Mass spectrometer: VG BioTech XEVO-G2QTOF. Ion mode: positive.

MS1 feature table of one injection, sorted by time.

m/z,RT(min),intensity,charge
595.159,3.80,6.8e2,-
565.157,3.80,3.5e2,-
611.159,3.80,6.0e2,-
975.245,3.80,4.3e2,-
288.060,3.81,5.8e2,-
169.978,3.81,6.9e2,-
182.986,3.81,4.6e2,-
111.021,3.81,3.2e2,-
110.020,3.81,3.2e2,-
315.134,3.81,6.7e2,1
128.951,3.82,4.7e2,-
433.110,3.83,5.6e2,-
359.125,3.83,3.4e2,-
207.138,3.84,7.3e2,-
207.066,3.84,5.6e2,-
110.022,3.84,4.4e2,-
128.949,3.84,4.2e2,-
315.130,3.84,4.1e2,-
220.107,3.84,3.2e2,-
975.250,3.84,4.1e2,-
433.124,3.84,3.7e2,-
128.951,3.84,6.4e2,-
151.075,3.84,3.6e2,-
976.250,3.85,3.7e2,-
189.127,3.85,4.9e2,-
182.984,3.85,3.6e2,-
595.160,3.86,7.5e2,-
463.118,3.86,4.1e2,-
220.108,3.86,3.3e2,-
162.095,3.86,5.6e2,-
207.062,3.86,3.5e2,-
799.354,3.87,4.9e2,-
207.070,3.87,3.6e2,-
595.170,3.87,7.6e2,-
463.127,3.87,4.4e2,-
1181.321,3.88,6.7e2,-
130.967,3.88,6.3e2,-
207.066,3.88,4.4e2,-
681.170,3.88,4.4e2,-
186.956,3.89,8.7e2,-
169.981,3.89,4.8e2,-
183.183,3.89,3.9e2,-
433.120,3.89,3.7e2,-
1181.307,3.90,5.7e2,-
154.991,3.90,4.9e2,-
463.127,3.91,3.3e2,-
110.020,3.91,3.4e2,-
433.111,3.91,5.5e2,1
1181.277,3.91,5.1e2,-
1182.299,3.92,4.4e2,-
182.985,3.93,4.6e2,-
193.125,3.93,3.2e2,-
130.966,3.94,6.0e2,-
111.021,3.94,3.6e2,-
128.951,3.95,5.8e2,-
110.020,3.95,3.7e2,-
438.241,3.96,4.8e2,-
632.078,3.96,4.0e2,-
186.955,3.97,4.0e2,-
582.193,3.97,4.1e2,-
186.961,3.97,3.8e2,-
183.138,3.97,3.8e2,-
632.087,3.97,5.5e2,-
674.122,3.97,4.3e2,-
208.142,3.98,4.2e2,-
225.150,3.98,7.1e2,-
182.985,3.98,3.4e2,-
1157.337,3.98,8.8e2,-
183.140,3.98,5.1e2,-
182.080,3.98,6.3e2,-
438.236,3.98,5.1e2,-
725.233,3.99,8.1e2,-
167.108,3.99,4.5e2,-
85.028,3.99,3.2e2,-
183.137,3.99,5.1e2,-
1211.243,3.99,4.3e2,-
1157.355,4.00,7.5e2,-
129.055,4.00,7.0e2,-
632.089,4.00,6.4e2,-
189.126,4.00,5.5e2,-
165.127,4.00,8.6e2,1
582.186,4.00,6.4e2,-
165.130,4.00,8.0e2,-
189.130,4.00,4.6e2,-
726.235,4.00,3.3e2,-
1095.285,4.00,3.6e2,-
632.082,4.00,5.3e2,-
1158.367,4.00,3.8e2,-
149.097,4.00,3.3e2,-
1158.344,4.01,5.6e2,-
498.254,4.01,3.9e2,-
323.129,4.01,5.0e2,-
1210.262,4.01,3.5e2,-
582.179,4.01,4.4e2,-
674.133,4.01,3.3e2,-
147.045,4.01,4.1e2,-
169.978,4.02,4.2e2,-
528.060,4.02,3.9e2,-
205.042,4.02,5.3e2,-
154.993,4.02,3.8e2,-
324.128,4.02,3.8e2,-
130.970,4.02,3.2e2,-
169.974,4.02,4.5e2,-
163.133,4.02,3.5e2,-
358.141,4.03,6.5e2,-
161.080,4.03,3.4e2,-
977.228,4.03,8.0e2,-
169.977,4.03,5.2e2,-
399.127,4.03,4.4e2,-
341.139,4.03,8.3e2,1
206.052,4.03,5.8e2,-
137.060,4.03,5.7e2,-
110.022,4.04,4.0e2,-
1095.320,4.04,3.3e2,1
154.989,4.04,3.1e2,-
370.251,4.04,3.6e2,-
205.044,4.04,6.2e2,-
177.053,4.04,3.3e2,-
189.086,4.05,3.7e2,-
358.137,4.05,3.6e2,-
163.135,4.05,5.4e2,-
189.092,4.05,6.9e2,-
209.155,4.05,3.5e2,-
347.170,4.06,3.7e2,-
397.174,4.06,3.6e2,-
207.064,4.06,4.5e2,-
169.981,4.06,3.9e2,-
303.052,4.06,3.6e2,-
206.052,4.06,3.2e2,-
363.149,4.06,3.2e2,-
163.133,4.06,7.2e2,-
206.083,4.06,5.0e2,-
130.966,4.06,4.8e2,-
363.137,4.06,3.6e2,-
360.160,4.07,3.4e2,-
205.044,4.07,3.8e2,-
468.254,4.07,3.4e2,-
580.185,4.07,4.5e2,-
434.131,4.07,4.9e2,-
460.124,4.08,6.7e2,1
976.273,4.08,3.4e2,-
128.952,4.08,5.0e2,-
464.118,4.08,4.7e2,-
147.045,4.08,4.4e2,-
154.993,4.08,3.8e2,-
251.173,4.08,3.7e2,-
182.984,4.09,4.5e2,-
169.977,4.09,5.3e2,-
186.961,4.09,4.8e2,-
122.061,4.09,4.1e2,-
186.957,4.10,9.2e2,-
976.258,4.10,3.3e2,-
251.177,4.10,5.5e2,-
310.092,4.11,3.2e2,-
154.992,4.11,4.2e2,-
292.082,4.12,8.8e2,-
154.990,4.12,4.1e2,-
498.264,4.12,7.2e2,-
182.986,4.12,4.2e2,-
305.092,4.13,5.6e2,-
434.119,4.13,3.3e2,-
310.093,4.13,4.8e2,-
397.168,4.13,8.1e2,1
111.021,4.13,5.1e2,-
110.020,4.13,4.4e2,-
344.052,4.13,4.0e2,-
128.951,4.13,4.7e2,-
237.113,4.14,3.4e2,-
343.128,4.14,3.3e2,-
356.125,4.14,4.8e2,1
541.176,4.15,3.2e2,-
337.106,4.15,5.8e2,-
155.071,4.15,8.1e2,-
179.074,4.15,5.0e2,-
169.977,4.16,5.7e2,-
110.020,4.16,3.8e2,-
471.128,4.16,3.2e2,-
441.137,4.16,6.8e2,-
459.126,4.16,3.2e2,-
201.056,4.16,6.7e2,-
137.060,4.16,4.8e2,-
130.967,4.16,5.8e2,-
123.045,4.16,4.3e2,-
128.950,4.19,3.8e2,-
207.137,4.19,5.2e2,-
177.055,4.19,7.2e2,-
128.952,4.19,5.2e2,-
183.197,4.19,3.4e2,-
179.067,4.19,6.4e2,-
489.145,4.19,3.7e2,-
186.951,4.20,3.3e2,-
471.134,4.20,3.2e2,-
182.988,4.20,4.9e2,-
155.072,4.20,3.5e2,-
201.054,4.20,4.6e2,-
229.974,4.21,3.2e2,-
339.077,4.21,3.2e2,-
350.012,4.21,3.5e2,-
179.062,4.21,3.2e2,-
356.119,4.21,5.3e2,-
